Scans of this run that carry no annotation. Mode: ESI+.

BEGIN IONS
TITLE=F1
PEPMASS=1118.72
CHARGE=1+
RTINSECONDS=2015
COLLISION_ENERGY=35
376.29 110
381.26 204
668.50 287
681.45 387
758.55 64
773.95 172
794.30 999
809.82 162
956.29 943
1099.82 158
1100.49 139
END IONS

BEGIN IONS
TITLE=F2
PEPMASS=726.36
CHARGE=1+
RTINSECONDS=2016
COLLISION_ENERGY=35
227.16 168
249.23 124
500.13 113
534.43 105
595.24 135
596.35 759
608.19 572
609.24 538
612.70 171
613.75 888
614.56 155
627.34 999
628.76 140
653.06 199
685.62 151
690.22 229
693.86 135
707.34 430
END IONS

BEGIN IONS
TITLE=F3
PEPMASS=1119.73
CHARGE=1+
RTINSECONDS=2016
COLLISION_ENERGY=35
582.47 236
705.44 175
777.16 148
782.57 46
794.33 296
795.57 999
810.65 97
832.66 151
836.60 76
921.06 66
956.36 137
957.17 249
1055.61 106
1083.07 186
END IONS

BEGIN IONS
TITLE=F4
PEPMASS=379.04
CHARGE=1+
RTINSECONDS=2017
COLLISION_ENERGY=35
309.97 313
310.99 999
END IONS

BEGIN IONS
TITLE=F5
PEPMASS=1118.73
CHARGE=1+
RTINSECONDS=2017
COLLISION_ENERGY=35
546.66 61
705.24 53
740.26 49
767.53 142
776.31 112
794.26 577
833.74 80
843.27 135
920.81 45
956.45 999
END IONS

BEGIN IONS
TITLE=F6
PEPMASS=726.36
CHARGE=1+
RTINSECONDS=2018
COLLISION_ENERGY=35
293.24 86
445.41 144
469.34 80
583.99 77
596.20 286
608.70 142
609.40 570
613.41 615
614.55 216
627.50 999
628.65 102
638.58 125
696.45 145
707.48 639
708.37 268
709.12 100
713.22 105
716.41 135
END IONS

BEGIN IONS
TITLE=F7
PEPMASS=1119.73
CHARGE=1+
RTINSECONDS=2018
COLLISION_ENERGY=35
349.39 123
577.53 213
632.41 271
732.40 148
776.78 204
777.55 293
793.97 327
795.23 999
799.72 191
823.52 92
921.10 183
939.56 87
956.61 249
957.40 875
971.70 175
1006.77 217
1055.62 160
1101.36 234
END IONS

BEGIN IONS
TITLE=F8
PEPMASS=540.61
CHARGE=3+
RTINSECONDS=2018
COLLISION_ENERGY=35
178.24 217
185.27 225
194.79 148
197.21 249
218.30 332
335.19 325
401.61 535
404.08 383
404.92 422
470.73 470
471.43 99
500.27 308
509.35 300
512.35 350
523.42 999
679.82 581
726.87 317
809.60 467
END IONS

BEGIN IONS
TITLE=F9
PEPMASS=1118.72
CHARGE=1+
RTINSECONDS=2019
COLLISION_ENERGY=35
360.25 165
515.56 264
547.21 171
673.55 193
689.47 186
794.21 999
836.30 78
855.53 150
902.49 196
903.70 75
938.25 543
956.47 871
989.17 131
1006.31 89
1064.47 205
1082.56 132
1100.26 168
END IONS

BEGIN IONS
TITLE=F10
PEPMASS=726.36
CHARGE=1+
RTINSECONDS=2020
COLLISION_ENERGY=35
315.46 65
449.20 69
450.98 65
462.16 84
536.26 68
550.52 105
596.41 465
608.32 504
609.34 633
610.10 101
613.39 999
614.36 207
626.91 69
627.51 556
681.63 72
690.54 111
707.26 195
708.14 277
END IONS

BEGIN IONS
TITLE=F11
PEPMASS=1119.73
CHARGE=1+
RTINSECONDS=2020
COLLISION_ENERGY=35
451.16 101
669.65 120
706.39 121
792.62 232
794.48 255
795.34 606
810.35 240
871.66 217
876.73 79
920.48 181
939.57 133
956.35 219
957.40 999
989.51 233
1008.89 90
1061.72 375
1076.25 63
1082.97 99
END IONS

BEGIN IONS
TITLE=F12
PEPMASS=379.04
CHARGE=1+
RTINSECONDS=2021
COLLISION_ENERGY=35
309.93 308
310.95 999
END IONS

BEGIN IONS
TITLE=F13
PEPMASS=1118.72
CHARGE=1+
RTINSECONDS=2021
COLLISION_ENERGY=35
532.24 62
682.51 74
705.59 79
776.44 50
794.88 99
925.56 88
936.85 50
938.55 44
956.32 999
1082.37 127
END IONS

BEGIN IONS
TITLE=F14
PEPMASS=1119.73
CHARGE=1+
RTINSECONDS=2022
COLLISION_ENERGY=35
502.46 86
562.58 88
683.65 153
687.38 104
706.55 74
777.59 125
794.32 488
795.31 999
819.63 142
921.59 281
935.48 80
956.02 274
957.59 994
963.63 74
989.31 88
1071.75 145
1083.48 66
1101.48 351
END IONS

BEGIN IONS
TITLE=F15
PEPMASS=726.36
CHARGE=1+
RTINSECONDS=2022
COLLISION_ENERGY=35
277.14 224
487.29 97
509.30 100
539.38 103
596.51 485
597.63 125
602.60 119
608.59 956
609.36 320
613.33 614
625.06 132
627.41 999
628.56 137
683.71 100
689.34 122
690.40 99
703.16 96
708.26 331
END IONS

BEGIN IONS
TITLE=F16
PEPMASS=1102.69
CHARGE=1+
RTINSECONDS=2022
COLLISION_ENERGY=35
339.24 64
485.32 205
486.25 161
504.26 44
607.39 119
647.33 323
648.42 154
665.30 999
666.41 356
891.46 52
892.40 144
970.45 47
971.52 56
988.48 47
1043.51 194
1044.55 88
1083.57 233
1084.69 254
END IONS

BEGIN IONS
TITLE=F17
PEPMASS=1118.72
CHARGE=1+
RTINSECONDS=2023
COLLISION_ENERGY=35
370.60 47
454.97 84
648.66 117
667.41 156
705.71 59
776.59 47
794.19 999
890.80 59
938.21 45
956.33 662
1064.93 111
1101.03 103
END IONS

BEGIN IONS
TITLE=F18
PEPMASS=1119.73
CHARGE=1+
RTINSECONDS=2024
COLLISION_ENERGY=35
512.50 356
672.44 448
782.87 393
794.13 672
795.46 733
829.82 448
868.67 196
877.73 355
878.48 116
885.64 57
939.64 423
956.44 404
957.44 999
1035.55 361
1053.67 310
1055.19 346
1075.38 283
1102.08 537
END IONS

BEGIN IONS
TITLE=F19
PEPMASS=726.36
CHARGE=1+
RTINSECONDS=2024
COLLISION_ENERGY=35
275.41 199
371.55 155
400.87 93
567.21 68
574.84 79
577.97 126
596.58 473
605.78 133
608.59 154
609.41 361
613.46 999
627.37 754
628.45 142
652.32 133
685.50 155
690.19 78
707.05 234
708.32 249
END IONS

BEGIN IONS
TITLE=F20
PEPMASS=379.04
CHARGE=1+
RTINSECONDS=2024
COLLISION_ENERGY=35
309.96 324
310.97 999
END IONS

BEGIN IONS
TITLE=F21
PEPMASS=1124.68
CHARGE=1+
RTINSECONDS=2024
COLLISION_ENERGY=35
994.54 87
995.60 71
1037.62 47
1065.68 999
1066.64 876
1105.73 228
1106.64 230
END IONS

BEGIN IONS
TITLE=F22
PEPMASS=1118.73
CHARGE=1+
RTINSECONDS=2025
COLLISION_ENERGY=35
503.48 104
553.02 142
612.64 299
665.17 149
671.53 741
705.34 999
758.03 272
794.04 183
836.37 183
892.63 359
920.23 97
939.13 183
955.43 211
956.49 481
1099.06 103
END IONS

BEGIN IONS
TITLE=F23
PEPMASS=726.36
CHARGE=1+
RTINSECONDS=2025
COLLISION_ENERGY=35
365.76 129
389.34 107
445.23 171
514.41 120
588.84 175
596.42 530
608.15 251
609.18 434
613.26 999
614.30 143
627.56 472
628.48 282
632.67 156
683.01 164
688.00 130
696.97 146
708.30 96
726.38 110
END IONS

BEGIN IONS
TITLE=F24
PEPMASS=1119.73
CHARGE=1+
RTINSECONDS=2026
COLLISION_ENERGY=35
439.01 234
531.38 216
536.57 139
741.46 424
770.49 689
794.39 589
795.64 519
811.10 834
816.53 347
836.11 999
939.33 283
957.64 229
991.86 650
1040.57 152
1055.73 381
1061.40 531
1083.84 356
1102.51 268
END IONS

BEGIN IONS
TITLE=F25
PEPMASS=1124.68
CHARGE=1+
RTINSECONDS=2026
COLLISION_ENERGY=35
994.60 67
995.66 77
1065.71 864
1066.66 999
1105.70 212
1106.67 261
END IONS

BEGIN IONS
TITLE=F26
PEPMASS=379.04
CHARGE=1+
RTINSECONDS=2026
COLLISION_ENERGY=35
310.14 426
311.00 999
END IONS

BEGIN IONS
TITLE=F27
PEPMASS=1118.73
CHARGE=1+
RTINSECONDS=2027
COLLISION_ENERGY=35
487.38 110
666.31 306
668.72 379
670.15 189
794.58 466
956.49 999
1054.86 679
1100.62 163
END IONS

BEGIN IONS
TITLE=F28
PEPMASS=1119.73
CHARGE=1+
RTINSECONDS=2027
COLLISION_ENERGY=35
324.55 220
388.65 500
463.49 324
777.14 223
779.54 301
795.40 604
819.68 241
828.64 999
910.30 464
920.63 196
923.64 190
956.46 722
957.43 960
966.17 784
1008.72 690
1055.49 430
1065.71 542
1101.12 700
END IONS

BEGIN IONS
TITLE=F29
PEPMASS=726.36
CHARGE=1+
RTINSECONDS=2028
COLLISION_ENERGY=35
333.70 163
363.18 163
419.21 90
432.29 93
487.50 114
596.49 478
608.33 196
613.37 999
627.64 643
637.51 180
646.44 79
679.91 177
684.72 66
690.69 144
697.56 146
706.29 68
708.48 422
709.41 82
END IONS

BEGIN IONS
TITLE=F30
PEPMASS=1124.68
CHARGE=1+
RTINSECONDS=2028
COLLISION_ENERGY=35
994.59 71
995.64 65
1065.69 999
1066.62 948
1105.71 226
1106.65 255
END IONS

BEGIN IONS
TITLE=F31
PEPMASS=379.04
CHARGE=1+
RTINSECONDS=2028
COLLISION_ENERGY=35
310.07 403
310.97 999
END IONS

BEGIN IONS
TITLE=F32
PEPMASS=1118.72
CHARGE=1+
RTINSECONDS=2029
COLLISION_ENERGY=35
421.51 416
443.16 170
680.45 179
776.76 274
794.78 492
802.12 273
956.44 999
987.62 273
1044.35 227
1054.48 300
1060.66 536
1089.70 75
1091.93 654
1100.42 613
END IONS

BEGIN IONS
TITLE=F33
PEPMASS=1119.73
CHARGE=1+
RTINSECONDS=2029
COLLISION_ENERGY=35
459.50 265
614.50 371
672.65 142
795.18 858
863.40 530
892.37 443
957.30 999
964.38 251
985.56 324
999.21 887
1008.77 174
1039.61 130
1055.55 451
1091.51 758
1101.16 121
END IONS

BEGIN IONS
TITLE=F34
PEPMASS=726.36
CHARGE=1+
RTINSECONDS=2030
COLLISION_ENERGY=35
333.58 106
482.49 78
528.78 103
558.36 191
579.78 90
587.41 84
596.49 276
607.38 97
608.25 205
609.35 626
613.37 999
627.61 744
657.23 74
685.18 83
687.43 81
694.53 132
707.31 447
708.07 249
END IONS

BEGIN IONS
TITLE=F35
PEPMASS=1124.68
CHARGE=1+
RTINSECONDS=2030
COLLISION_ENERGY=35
994.60 74
995.65 55
1065.64 999
1066.62 760
1105.68 207
1106.70 194
END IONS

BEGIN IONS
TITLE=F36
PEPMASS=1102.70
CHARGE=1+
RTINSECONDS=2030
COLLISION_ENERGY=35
485.33 183
486.28 244
504.40 73
514.26 57
607.36 86
647.31 303
648.38 228
665.28 999
666.27 714
891.50 96
892.44 108
893.36 55
971.58 87
989.59 57
1043.43 73
1044.39 216
1083.49 143
1084.54 426
END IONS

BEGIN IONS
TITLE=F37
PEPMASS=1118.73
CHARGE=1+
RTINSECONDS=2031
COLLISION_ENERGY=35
340.26 316
500.41 238
594.49 177
776.62 429
920.67 495
938.17 794
956.37 999
962.76 790
990.97 531
1099.91 260
END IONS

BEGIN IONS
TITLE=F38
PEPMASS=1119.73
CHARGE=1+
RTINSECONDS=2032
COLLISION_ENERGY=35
395.04 357
619.63 407
716.37 240
760.97 79
763.79 167
802.17 999
859.74 380
897.34 196
957.56 608
972.05 50
1009.46 639
1076.04 364
1085.57 126
1087.19 664
1091.72 145
END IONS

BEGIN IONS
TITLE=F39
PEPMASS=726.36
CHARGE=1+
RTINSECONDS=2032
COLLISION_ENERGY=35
315.36 183
348.36 169
541.53 96
581.33 314
585.28 118
595.62 133
596.57 596
608.39 253
609.31 429
613.26 831
614.33 288
627.41 999
628.50 108
645.44 214
693.54 380
707.40 758
708.42 508
711.41 360
END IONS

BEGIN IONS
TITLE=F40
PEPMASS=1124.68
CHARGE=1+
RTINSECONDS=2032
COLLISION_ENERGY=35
994.53 65
995.58 75
1065.66 999
1066.64 940
1105.69 222
1106.67 231
END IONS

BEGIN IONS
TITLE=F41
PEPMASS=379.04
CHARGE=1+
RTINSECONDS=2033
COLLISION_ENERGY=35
310.02 351
310.98 999
END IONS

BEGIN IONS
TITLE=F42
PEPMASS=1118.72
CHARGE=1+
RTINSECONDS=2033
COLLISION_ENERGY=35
486.34 392
776.30 999
892.64 522
970.83 320
1000.58 559
END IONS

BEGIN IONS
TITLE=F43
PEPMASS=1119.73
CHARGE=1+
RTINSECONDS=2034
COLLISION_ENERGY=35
355.62 331
403.35 999
459.50 121
672.38 625
725.15 362
795.56 378
807.20 121
855.37 366
981.06 333
989.78 634
998.16 192
1006.59 432
1033.74 527
1055.29 622
1091.75 199
END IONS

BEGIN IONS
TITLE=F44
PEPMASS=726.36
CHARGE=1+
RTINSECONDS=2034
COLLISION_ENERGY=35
349.12 108
371.34 97
415.82 98
432.57 158
596.60 184
608.49 440
609.48 815
613.57 999
626.19 114
627.45 658
628.48 300
645.79 161
685.46 124
698.27 166
707.16 208
708.04 280
708.65 140
710.24 109
END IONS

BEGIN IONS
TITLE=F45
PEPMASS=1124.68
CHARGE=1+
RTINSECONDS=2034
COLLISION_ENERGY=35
994.64 74
995.60 53
1065.74 999
1066.64 879
1105.66 213
1106.67 212
END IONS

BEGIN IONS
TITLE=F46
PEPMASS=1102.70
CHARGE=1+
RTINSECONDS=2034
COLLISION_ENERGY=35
339.16 78
485.20 200
486.29 113
607.28 82
647.28 281
648.29 104
665.22 999
666.40 305
891.48 74
892.32 79
1043.49 141
1044.49 70
1083.62 199
1084.63 189
END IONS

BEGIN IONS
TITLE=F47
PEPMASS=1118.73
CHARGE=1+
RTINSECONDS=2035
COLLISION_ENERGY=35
340.30 170
535.12 999
681.53 350
682.61 309
740.31 406
794.19 821
810.16 179
819.66 697
938.12 219
1092.04 463
END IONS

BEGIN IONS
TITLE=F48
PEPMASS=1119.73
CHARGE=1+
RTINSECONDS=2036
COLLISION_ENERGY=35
314.23 498
660.89 999
871.34 118
1057.54 745
1061.59 526
1071.44 441
1101.43 916
1102.61 577
END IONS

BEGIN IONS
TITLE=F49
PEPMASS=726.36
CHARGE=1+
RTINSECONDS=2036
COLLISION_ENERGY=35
331.52 101
333.12 129
383.20 80
398.81 83
491.75 73
499.23 198
596.47 579
608.40 115
609.38 679
613.46 999
614.41 469
627.47 628
628.56 290
670.57 65
685.23 105
707.18 403
708.24 681
710.64 154
END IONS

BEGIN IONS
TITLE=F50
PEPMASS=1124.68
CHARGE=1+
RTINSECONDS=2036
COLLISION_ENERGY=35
994.60 69
995.61 72
1038.74 47
1065.65 922
1066.66 999
1096.62 42
1105.62 208
1106.62 255
END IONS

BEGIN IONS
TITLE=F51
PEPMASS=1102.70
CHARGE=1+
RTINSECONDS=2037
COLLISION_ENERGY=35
339.22 73
391.29 48
485.31 290
486.29 190
504.37 63
607.29 102
633.32 43
647.27 262
648.27 209
665.30 999
666.33 538
892.44 112
970.51 52
971.50 56
1043.51 91
1044.46 179
1083.58 193
1084.54 428
END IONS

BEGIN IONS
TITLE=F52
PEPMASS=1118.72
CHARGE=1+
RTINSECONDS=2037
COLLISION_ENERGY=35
486.49 110
613.54 145
781.63 574
956.50 999
986.39 357
1008.53 136
1054.19 594
1056.20 237
1100.69 365
END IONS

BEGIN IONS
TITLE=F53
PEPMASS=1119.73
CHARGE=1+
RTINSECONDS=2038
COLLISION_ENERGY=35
486.11 258
499.09 208
777.52 183
788.56 162
830.10 666
875.57 99
876.82 349
954.50 99
956.91 999
989.31 111
1008.63 452
1091.85 718
END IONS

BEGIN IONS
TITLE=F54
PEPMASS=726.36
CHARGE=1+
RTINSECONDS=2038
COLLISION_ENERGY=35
371.26 161
483.06 99
571.45 81
595.16 77
596.49 559
608.22 371
609.27 467
609.88 75
613.25 999
614.42 82
627.33 824
628.44 168
652.54 87
676.84 75
685.59 102
706.65 79
708.28 192
709.46 130
END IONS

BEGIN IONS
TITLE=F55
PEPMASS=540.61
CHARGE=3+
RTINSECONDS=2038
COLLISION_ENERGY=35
202.30 85
237.40 194
289.40 211
290.12 221
310.08 327
366.21 226
378.33 408
469.68 87
480.57 259
496.49 112
502.67 147
512.36 267
522.32 819
523.20 773
526.18 263
540.37 330
736.45 999
872.34 244
END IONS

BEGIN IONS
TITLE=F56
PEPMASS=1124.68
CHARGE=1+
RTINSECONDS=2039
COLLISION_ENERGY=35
994.62 80
995.63 53
1038.69 46
1065.66 868
1066.64 999
1105.76 218
1106.70 223
END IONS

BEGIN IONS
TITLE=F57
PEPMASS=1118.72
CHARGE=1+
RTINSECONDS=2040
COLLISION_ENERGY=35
339.51 275
412.44 314
543.83 999
562.27 127
728.31 189
772.07 818
794.67 555
917.17 471
1100.75 423
END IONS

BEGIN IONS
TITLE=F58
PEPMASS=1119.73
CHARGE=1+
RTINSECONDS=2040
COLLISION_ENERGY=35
561.50 319
750.98 565
775.31 490
781.28 324
799.51 999
816.63 252
836.68 259
841.16 167
910.20 138
943.59 355
1061.67 311
1086.67 928
1091.94 426
1101.21 800
1101.90 152
END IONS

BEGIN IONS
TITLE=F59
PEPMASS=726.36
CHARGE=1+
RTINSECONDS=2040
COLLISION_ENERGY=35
333.43 335
385.55 104
421.58 144
468.24 104
480.55 121
585.46 151
595.04 140
596.25 309
608.43 999
609.29 475
612.72 128
613.47 790
626.03 132
627.50 636
628.40 217
690.99 123
703.27 314
707.82 683
END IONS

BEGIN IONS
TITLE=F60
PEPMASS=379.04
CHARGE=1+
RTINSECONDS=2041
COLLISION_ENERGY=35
309.99 297
310.98 999
END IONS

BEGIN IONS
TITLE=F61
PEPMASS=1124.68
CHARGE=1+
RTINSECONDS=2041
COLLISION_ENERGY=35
994.62 68
995.60 76
1065.67 916
1066.63 999
1105.70 207
1106.64 270
END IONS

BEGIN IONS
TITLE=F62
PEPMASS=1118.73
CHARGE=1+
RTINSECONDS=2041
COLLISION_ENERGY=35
664.37 417
794.60 144
821.93 342
902.21 475
945.44 723
956.06 140
987.54 205
1044.51 999
1054.50 500
1091.28 902
END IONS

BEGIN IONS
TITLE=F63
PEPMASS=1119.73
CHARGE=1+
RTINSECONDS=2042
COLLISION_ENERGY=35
376.24 495
763.72 234
768.67 696
795.80 533
841.49 137
857.27 673
962.58 433
1008.52 289
1073.16 999
1091.82 367
END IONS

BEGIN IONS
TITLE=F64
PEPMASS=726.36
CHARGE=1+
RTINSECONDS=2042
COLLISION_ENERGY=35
261.31 91
470.25 114
475.63 144
595.77 348
596.62 435
608.32 284
609.36 425
613.38 999
614.31 157
627.27 493
633.84 220
658.46 159
679.33 87
682.46 143
691.38 100
707.48 602
708.50 513
709.62 119
END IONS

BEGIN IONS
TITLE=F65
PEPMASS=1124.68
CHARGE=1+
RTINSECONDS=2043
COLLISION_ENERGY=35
994.60 79
995.70 63
1065.69 999
1066.65 883
1096.71 43
1105.67 243
1106.61 224
END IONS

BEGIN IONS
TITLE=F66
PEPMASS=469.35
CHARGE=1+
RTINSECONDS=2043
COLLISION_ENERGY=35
331.20 259
341.12 101
347.31 154
367.23 136
369.28 207
379.00 253
395.00 172
409.06 142
410.93 463
420.17 287
421.15 131
428.17 107
441.16 321
442.23 176
451.30 999
452.21 197
460.21 273
460.83 288
END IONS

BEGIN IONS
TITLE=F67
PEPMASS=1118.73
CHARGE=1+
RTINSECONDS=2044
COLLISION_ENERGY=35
487.45 188
776.33 447
794.64 202
912.79 97
952.20 98
955.81 69
1085.16 999
1091.75 293
END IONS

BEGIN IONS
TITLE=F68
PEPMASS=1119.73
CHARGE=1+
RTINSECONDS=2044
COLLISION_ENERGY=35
503.50 284
736.32 111
762.49 191
790.72 360
909.35 690
917.23 222
1075.54 999
1092.72 454
1101.42 684
END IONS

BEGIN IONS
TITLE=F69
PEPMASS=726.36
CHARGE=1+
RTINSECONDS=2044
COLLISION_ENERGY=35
283.07 75
332.11 121
445.24 77
552.98 89
572.02 149
596.54 352
608.32 455
609.33 202
612.59 312
613.36 999
614.48 368
627.48 474
628.34 386
675.74 127
685.38 252
703.92 118
706.68 110
707.96 798
END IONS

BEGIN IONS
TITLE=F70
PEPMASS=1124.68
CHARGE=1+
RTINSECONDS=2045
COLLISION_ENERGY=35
994.62 81
995.68 50
1065.64 999
1066.65 874
1105.66 227
1106.69 216
END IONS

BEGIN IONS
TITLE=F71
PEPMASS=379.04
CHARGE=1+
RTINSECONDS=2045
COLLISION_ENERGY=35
310.02 309
311.00 999
END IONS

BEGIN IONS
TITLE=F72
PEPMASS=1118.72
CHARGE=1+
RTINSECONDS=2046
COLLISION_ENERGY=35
459.02 85
486.26 651
775.75 999
794.15 623
795.20 229
956.49 386
END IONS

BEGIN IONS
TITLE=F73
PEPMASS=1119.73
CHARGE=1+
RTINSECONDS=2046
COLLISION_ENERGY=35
602.08 725
607.50 606
618.64 807
668.45 158
794.20 738
874.29 375
878.64 749
954.66 245
990.61 999
1008.64 157
1061.72 707
END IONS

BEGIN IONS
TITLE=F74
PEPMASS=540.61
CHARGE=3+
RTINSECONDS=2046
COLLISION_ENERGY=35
191.05 125
237.28 289
242.28 326
283.48 473
284.19 170
303.35 356
309.33 566
341.38 259
368.12 355
387.11 230
407.03 96
428.11 385
476.39 999
497.33 369
523.10 267
719.51 437
808.46 288
812.26 267
END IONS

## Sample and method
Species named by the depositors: Brassica oleracea var. capitata
Mass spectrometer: LTQ-FT (Thermo Fisher Scientific)
This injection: organism: Brassica oleracea var. capitata; treatment: 6t compost; cultivar: YR Seisyun; tissue: leaf
Study: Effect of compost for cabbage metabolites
